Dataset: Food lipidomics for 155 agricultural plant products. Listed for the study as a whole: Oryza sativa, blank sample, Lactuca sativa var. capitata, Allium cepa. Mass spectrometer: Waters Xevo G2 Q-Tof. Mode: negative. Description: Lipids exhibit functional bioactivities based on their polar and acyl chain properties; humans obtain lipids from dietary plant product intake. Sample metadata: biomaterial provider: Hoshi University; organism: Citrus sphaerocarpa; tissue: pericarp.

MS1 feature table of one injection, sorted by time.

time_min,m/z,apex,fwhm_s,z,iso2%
2.40,658.414,2.5e2,1,-,-
2.41,671.474,2.4e2,4,-,-
2.41,611.366,1.8e2,2,-,-
2.41,681.440,5.4e2,4,-,-
2.41,142.884,2.2e2,2,-,-
2.41,692.445,1.6e2,3,-,-
2.41,106.041,1.5e2,4,-,-
2.41,586.841,1.4e2,3,-,-
2.42,705.475,4.0e2,2,-,-
2.42,133.013,4.0e2,5,-,-
2.42,115.003,2.6e2,7,-,-
2.42,457.936,2.0e2,2,-,-
2.42,115.921,1.7e2,2,-,-
2.43,320.717,3.1e2,6,-,-
2.43,480.307,4.3e2,1,-,-
2.43,144.884,2.3e2,2,-,-
2.43,195.811,5.8e2,2,-,-
2.43,682.433,4.1e2,2,-,-
2.43,299.204,3.0e2,2,-,-
2.43,281.905,2.4e2,2,-,-
2.43,144.924,2.0e2,2,-,-
2.43,130.042,1.4e2,1,-,-
2.44,107.026,2.8e2,1,-,-
2.44,160.841,2.1e2,3,-,-
2.44,183.949,2.7e2,2,-,-
2.45,199.806,2.7e2,3,-,-
2.45,671.465,2.2e2,2,-,-
2.45,635.437,2.2e2,3,-,-
2.46,160.844,1.5e2,2,-,-
2.47,720.459,3.0e2,1,-,-
2.47,116.926,1.6e2,2,-,-
2.47,199.802,1.6e2,2,-,-
2.47,299.870,1.4e2,1,-,-
2.48,155.950,1.7e2,3,-,-
2.48,107.028,1.8e2,3,-,-
2.48,101.934,3.4e2,2,-,-
2.48,636.435,1.8e2,3,-,-
2.49,162.837,2.2e2,3,-,-
2.50,221.841,3.5e2,3,-,-
2.50,200.860,1.6e2,2,-,-
2.50,195.812,5.4e2,6,-,-
2.50,144.927,1.6e2,2,-,-
2.51,144.886,1.8e2,2,-,-
2.51,106.040,1.3e2,3,-,-
2.51,111.006,5.5e2,2,-,-
2.51,142.884,2.4e2,1,-,-
2.52,681.435,3.9e2,1,1,-
2.52,635.433,3.2e2,3,-,-
2.52,671.466,3.0e2,3,-,-
2.52,130.038,2.4e2,2,-,-
2.52,183.949,1.7e2,6,-,-
2.53,219.847,4.8e2,3,-,-
2.54,123.057,2.6e2,1,-,-
2.54,162.841,2.1e2,3,-,-
2.54,702.470,1.8e2,2,-,-
2.54,133.010,3.4e2,4,-,-
2.54,221.844,2.5e2,2,-,-
2.54,634.418,2.3e2,2,-,-
2.54,705.491,5.9e2,4,-,-
2.54,318.721,1.6e2,4,-,-
2.55,199.939,1.9e2,4,-,-
2.55,659.488,1.8e2,3,-,-
2.55,192.019,1.5e2,3,-,-
2.55,746.459,1.4e2,2,-,-
2.55,681.435,3.2e2,2,-,-
2.55,675.427,2.8e2,3,-,-
2.55,137.011,1.5e2,1,-,-
2.56,133.015,4.6e2,2,-,-
2.56,697.491,2.1e2,2,-,-
2.56,261.894,1.9e2,3,-,-
2.56,144.882,4.2e2,3,-,-
2.56,697.475,2.2e2,2,-,-
2.57,148.051,2.3e2,1,-,-
2.57,122.035,2.0e2,4,-,-
2.57,634.401,2.0e2,2,-,-
2.57,147.938,1.7e2,5,-,-
2.57,115.002,1.6e2,3,-,-
2.58,705.503,5.3e2,2,-,-
2.58,299.202,2.7e2,5,-,-
2.58,116.930,2.6e2,2,-,-
2.58,320.718,2.3e2,2,-,-
2.58,674.420,1.5e2,2,-,-
2.59,219.850,3.7e2,2,-,-
2.59,199.943,1.8e2,3,-,-
2.59,671.471,4.3e2,1,-,-
2.59,700.440,2.5e2,3,-,-
2.59,279.914,2.1e2,2,-,-
2.59,107.025,1.4e2,3,-,-
2.60,672.461,2.0e2,2,-,-
2.60,225.799,1.7e2,2,-,-
2.60,610.387,1.6e2,2,-,-
2.60,142.885,1.5e2,2,-,-
2.61,634.409,3.0e2,3,-,-
2.61,142.880,2.2e2,5,-,-
2.61,324.712,1.8e2,2,-,-
2.61,221.848,2.2e2,2,-,-
2.61,101.932,2.0e2,3,-,-
2.63,717.490,2.2e2,2,-,-
2.63,160.841,2.2e2,2,-,-
2.64,322.712,3.5e2,4,-,-
2.64,115.003,1.4e2,3,-,-
2.64,320.707,4.4e2,2,-,-
2.64,696.467,2.9e2,2,-,-
2.64,159.979,2.2e2,3,-,-
2.65,310.969,1.8e2,3,-,-
2.65,560.282,1.6e2,4,-,-
2.66,671.480,2.3e2,2,-,-
2.66,700.448,1.6e2,2,-,-
2.67,173.006,2.0e2,3,-,-
2.67,192.022,2.0e2,2,-,-
2.67,195.814,4.0e2,5,-,-
2.67,280.232,3.3e2,2,-,-
2.67,669.449,2.3e2,2,-,-
2.67,697.469,2.2e2,4,-,-
2.67,221.903,1.5e2,3,-,-
2.67,121.038,1.5e2,2,-,-
2.68,559.291,4.9e2,3,-,-
2.68,659.484,4.3e2,2,-,-
2.68,457.940,1.3e2,3,-,-
2.69,109.040,5.6e2,5,-,-
2.69,685.486,2.7e2,2,-,-
2.69,320.724,2.9e2,4,-,-
2.69,134.895,2.4e2,1,-,-
2.69,147.941,1.6e2,2,-,-
2.69,160.846,1.4e2,3,-,-
2.70,299.201,2.8e2,2,-,-
2.70,279.909,2.3e2,4,-,-
2.70,610.374,1.8e2,3,-,-
2.70,695.466,2.8e2,3,-,-
2.70,101.935,1.5e2,6,-,-
2.71,197.807,5.3e2,9,-,-
2.71,144.920,3.6e2,2,-,-
2.71,142.880,1.7e2,5,-,-
2.73,279.904,4.2e2,2,-,-
2.73,310.964,2.8e2,2,-,-
2.73,147.938,1.3e2,1,-,-
2.74,324.716,3.4e2,2,-,-
2.74,695.476,2.3e2,2,-,-
2.74,144.926,1.9e2,2,-,-
2.75,142.883,3.5e2,2,-,-
2.76,669.447,1.6e2,2,-,-
2.76,219.844,4.8e2,9,-,-
2.76,115.003,2.4e2,2,-,-
2.76,116.927,2.1e2,1,-,-
2.76,465.306,3.7e2,3,-,-
2.78,200.859,2.2e2,3,-,-
2.78,235.925,1.3e2,2,-,-
2.78,221.843,2.9e2,2,-,-
2.78,695.457,1.6e2,2,-,-
2.78,173.006,1.3e2,2,-,-
2.79,322.714,4.7e2,3,-,-
2.79,685.465,2.4e2,2,-,-
2.79,115.923,1.8e2,3,-,-
2.80,671.474,2.5e2,3,-,-
2.80,324.716,2.1e2,5,-,-
2.81,322.720,3.8e2,2,-,-
2.81,155.950,3.4e2,2,-,-
2.82,732.514,2.4e2,1,-,-
2.82,101.933,2.2e2,2,-,-
2.82,129.019,2.0e2,2,-,-
2.82,159.977,2.9e2,2,-,-
2.82,142.883,2.3e2,3,-,-
2.83,199.802,1.9e2,3,-,-
2.83,119.025,1.8e2,1,-,-
2.83,116.929,1.3e2,2,-,-
2.83,106.040,3.4e2,2,-,-
2.83,688.492,2.2e2,2,-,-
2.84,197.809,4.6e2,5,-,-
2.84,221.843,2.8e2,3,-,-
2.84,731.518,2.4e2,2,-,-
2.85,255.821,2.3e2,3,-,-
2.85,279.907,1.9e2,2,-,-
2.86,137.007,1.9e2,3,-,-
2.86,219.847,3.7e2,3,-,-
2.87,173.007,2.1e2,2,-,-
2.88,180.842,5.4e2,3,-,-
2.88,285.946,1.4e2,3,-,-
2.89,299.203,3.0e2,5,-,-
2.89,672.480,1.6e2,4,-,-
2.89,687.468,4.3e2,2,-,-
2.89,159.978,2.2e2,2,-,-
2.89,199.939,1.7e2,3,-,-
2.89,162.840,3.4e2,2,-,-
2.89,157.050,1.3e2,3,-,-
2.90,197.807,6.2e2,3,-,-
2.90,728.444,5.1e2,1,-,-
2.90,101.933,2.3e2,5,-,-
2.90,192.022,1.8e2,2,-,-
2.91,180.839,4.6e2,3,-,-
2.91,183.946,4.2e2,2,-,-
2.91,133.016,5.8e2,2,-,-
2.91,810.357,2.0e2,2,-,-
2.91,669.442,1.6e2,5,-,-
2.91,322.707,2.6e2,2,-,-
2.91,116.925,1.8e2,2,-,-
2.92,221.842,2.3e2,2,-,-
2.92,728.457,4.1e2,1,-,-
2.93,671.458,3.8e2,2,-,-
2.93,195.810,3.1e2,2,-,-
2.93,123.058,1.5e2,2,-,-
2.93,850.513,1.3e2,2,-,-
2.94,195.818,3.1e2,2,-,-
2.94,107.023,3.0e2,2,-,-
2.94,115.002,2.9e2,4,-,-
2.94,774.484,2.2e2,4,-,-
2.94,184.952,1.6e2,2,-,-
2.94,849.517,1.4e2,2,-,-
2.94,219.844,3.7e2,6,-,-
2.94,320.720,3.5e2,2,-,-
2.95,696.488,2.1e2,2,-,-
2.95,134.033,1.7e2,2,-,-
2.95,671.468,4.5e2,2,-,-
2.95,200.857,3.1e2,5,-,-
2.95,841.495,1.4e2,2,-,-
2.95,99.926,1.3e2,3,-,-
2.96,116.930,1.6e2,3,-,-
2.96,142.883,2.7e2,4,-,-
2.96,192.022,1.7e2,3,-,-
2.96,169.878,1.7e2,3,-,-
2.96,318.716,1.7e2,1,-,-
2.97,144.923,3.5e2,2,-,-
2.97,851.522,2.3e2,2,-,-
2.97,147.938,2.0e2,2,-,-
2.97,672.472,1.6e2,2,-,-
2.97,119.024,1.4e2,4,-,-
2.98,687.489,4.0e2,2,-,-
2.98,787.498,3.5e2,2,-,-
2.98,324.717,2.7e2,2,-,-
2.98,835.508,2.7e2,2,-,-
2.98,693.449,1.6e2,2,-,-
2.98,853.506,2.2e2,2,-,-
2.99,134.895,1.4e2,3,-,-
2.99,136.053,1.7e2,3,-,-
2.99,221.839,1.5e2,4,-,-
3.00,299.203,2.3e2,2,-,-
3.00,400.146,1.3e2,3,-,-
3.00,318.711,2.5e2,3,-,-
3.00,155.950,1.7e2,2,-,-
3.02,322.710,3.7e2,3,-,-
3.02,144.879,3.1e2,2,-,-
3.04,187.942,2.2e2,3,-,-
3.04,279.907,1.6e2,3,-,-
3.05,121.040,3.6e2,2,-,-
3.05,195.812,2.5e2,2,-,-
3.06,173.010,2.7e2,2,-,-
3.06,115.003,2.4e2,1,-,-
3.06,162.838,1.8e2,2,-,-
3.06,320.716,3.4e2,1,-,-
3.06,182.839,2.4e2,3,-,-
3.06,200.860,1.6e2,2,-,-
3.07,322.715,4.0e2,4,-,-
3.07,101.931,3.6e2,1,-,-
3.08,695.463,3.8e2,4,-,-
3.08,221.843,2.5e2,7,-,-
3.08,261.888,2.1e2,2,-,-
3.08,133.013,3.3e2,6,-,-
3.08,144.881,3.2e2,3,-,-
3.08,134.033,1.9e2,1,-,-
3.09,102.932,3.0e2,2,-,-
3.09,195.812,1.5e2,2,-,-
3.09,134.893,2.2e2,3,-,-
3.11,669.447,2.0e2,2,-,-
3.11,123.057,2.5e2,2,-,-
3.11,148.053,2.1e2,3,-,-
3.11,200.858,2.8e2,4,-,-
3.12,144.882,4.3e2,2,-,-
3.12,371.308,2.6e2,1,-,-
3.13,693.455,2.0e2,3,-,-
3.13,129.020,1.4e2,2,-,-
3.13,696.466,2.5e2,2,-,-
3.14,734.489,2.2e2,2,-,-
3.15,107.026,1.6e2,6,-,-
3.16,195.812,1.5e2,2,-,-
3.16,255.825,1.4e2,2,-,-
3.16,120.060,1.3e2,2,-,-
3.16,219.846,4.7e2,3,-,-
3.16,144.923,2.4e2,4,-,-
3.16,116.926,2.2e2,2,-,-
3.16,828.489,2.6e2,2,-,-
3.16,123.054,1.4e2,3,-,-
3.17,669.456,3.8e2,2,-,-
3.17,320.714,3.2e2,1,-,-
3.17,371.320,2.6e2,3,-,-
3.17,134.895,1.7e2,3,-,-
3.17,322.715,4.6e2,2,-,-
3.17,611.395,2.6e2,3,-,-
3.18,197.808,3.4e2,1,-,-
3.18,610.381,2.3e2,2,-,-
3.19,173.011,2.8e2,2,-,-
3.19,320.718,2.5e2,2,-,-
3.19,695.468,3.7e2,4,-,-
3.19,101.935,2.8e2,5,-,-
3.19,110.045,1.6e2,1,-,-
3.19,169.879,1.6e2,2,-,-
3.20,322.711,5.6e2,2,-,-
3.20,816.529,2.6e2,2,-,-
3.20,324.714,2.3e2,2,-,-
3.20,142.882,2.3e2,6,-,-
3.20,121.038,2.3e2,2,-,-
3.20,144.882,1.8e2,3,-,-
3.21,133.011,4.0e2,2,-,-
3.21,139.009,1.3e2,3,-,-
3.21,855.504,3.4e2,3,-,-
3.23,695.456,3.9e2,3,-,-
3.23,697.481,2.2e2,2,-,-
3.24,320.712,3.6e2,1,-,-
3.24,148.052,3.2e2,2,-,-
3.24,599.395,2.8e2,1,-,-
3.25,109.043,3.6e2,4,-,-
3.25,624.402,2.5e2,4,-,-
3.25,200.861,1.6e2,4,-,-
3.26,598.387,6.0e2,4,-,-
3.26,624.414,3.3e2,3,-,-
3.26,130.041,1.3e2,5,-,-
3.27,101.935,3.4e2,3,-,-
3.27,485.282,2.8e2,3,-,-
3.27,318.714,2.2e2,4,-,-
3.29,536.377,3.8e2,3,-,-
3.29,322.713,3.5e2,6,-,-
3.29,173.011,2.1e2,5,-,-
3.30,109.039,4.9e2,2,-,-
3.30,498.418,2.5e2,2,-,-
3.30,636.405,2.4e2,1,-,-
3.30,672.484,2.4e2,4,-,-
3.31,829.487,5.4e2,2,-,-
3.31,525.365,4.8e2,2,-,-
3.31,693.443,3.5e2,2,-,-
3.31,634.439,1.9e2,4,-,-
3.32,322.718,4.3e2,2,-,-
3.32,610.400,5.0e2,4,-,-
3.32,148.050,1.7e2,2,-,-
3.32,728.495,1.5e2,2,-,-
3.33,611.391,5.3e2,4,-,-
3.33,133.014,3.7e2,4,-,-
3.33,107.025,1.8e2,5,-,-
3.33,115.921,1.6e2,3,-,-
3.33,144.882,1.4e2,3,-,-
3.33,671.457,5.0e2,3,-,-
3.33,200.859,2.2e2,2,-,-
3.33,279.910,2.4e2,2,-,-
3.34,192.021,1.8e2,8,-,-
3.35,324.718,2.3e2,3,-,-
3.35,136.051,1.5e2,4,-,-
3.35,133.011,2.4e2,6,-,-
3.37,968.570,2.4e2,2,-,-
3.37,134.037,1.4e2,7,-,-
3.38,841.506,3.5e2,4,-,-
3.38,801.489,2.4e2,3,1,-
3.39,672.465,2.1e2,5,-,-
3.39,341.303,2.8e2,4,-,-
3.39,649.427,2.3e2,3,-,-
3.39,1190.849,1.9e2,3,-,-
3.39,651.447,1.6e2,4,-,-
3.40,1188.846,3.3e2,5,-,-
3.41,663.448,4.0e2,3,-,-
3.41,670.450,2.6e2,2,-,-
3.42,817.486,5.9e2,6,-,-
3.43,137.010,1.5e2,4,-,-
3.43,829.474,1.3e2,4,-,-
3.44,805.480,2.6e2,2,-,-
3.45,142.882,2.6e2,8,-,-
3.45,129.018,2.3e2,2,-,-
3.45,144.925,1.9e2,3,-,-
3.45,909.516,1.5e2,2,-,-
3.45,827.491,5.2e2,4,-,-
3.45,299.199,2.7e2,17,-,-
3.45,669.438,2.7e2,4,-,-
3.45,844.497,2.3e2,2,-,-
3.46,173.009,1.9e2,3,-,-
3.46,385.329,2.6e2,3,-,-
3.46,197.807,2.2e2,4,-,-
3.47,550.391,3.0e2,2,-,-
3.47,693.446,2.3e2,2,-,-
3.47,133.015,1.9e2,3,-,-
3.47,200.863,1.4e2,4,-,-
3.48,144.881,3.7e2,6,-,-
3.48,320.719,3.4e2,2,-,-
3.49,706.444,4.7e2,5,-,-
3.49,740.524,1.7e2,3,-,-
3.51,1095.550,5.5e2,6,1,-
3.51,322.716,3.6e2,7,-,-
3.55,1544.036,4.0e2,5,-,-
3.57,758.534,2.6e2,4,-,-
3.59,122.038,1.4e2,7,-,-
3.61,763.523,3.0e2,6,-,-
3.61,836.536,2.8e2,6,-,-
3.62,957.577,5.0e2,4,1,-
3.62,812.501,4.8e2,4,-,-
3.62,936.504,1.7e2,4,-,-
3.63,553.395,2.4e2,3,-,-
3.64,825.529,3.0e2,6,-,-
3.64,922.575,2.1e2,6,-,-
3.65,784.519,5.6e2,9,-,-
3.65,810.523,3.5e2,6,-,-
3.65,1122.648,6.0e2,4,-,-
3.65,831.513,5.6e2,4,-,-
3.65,1475.040,3.9e2,3,-,-
3.65,810.539,3.8e2,6,-,-
3.65,796.538,2.2e2,2,-,-
3.65,142.881,1.7e2,9,-,-
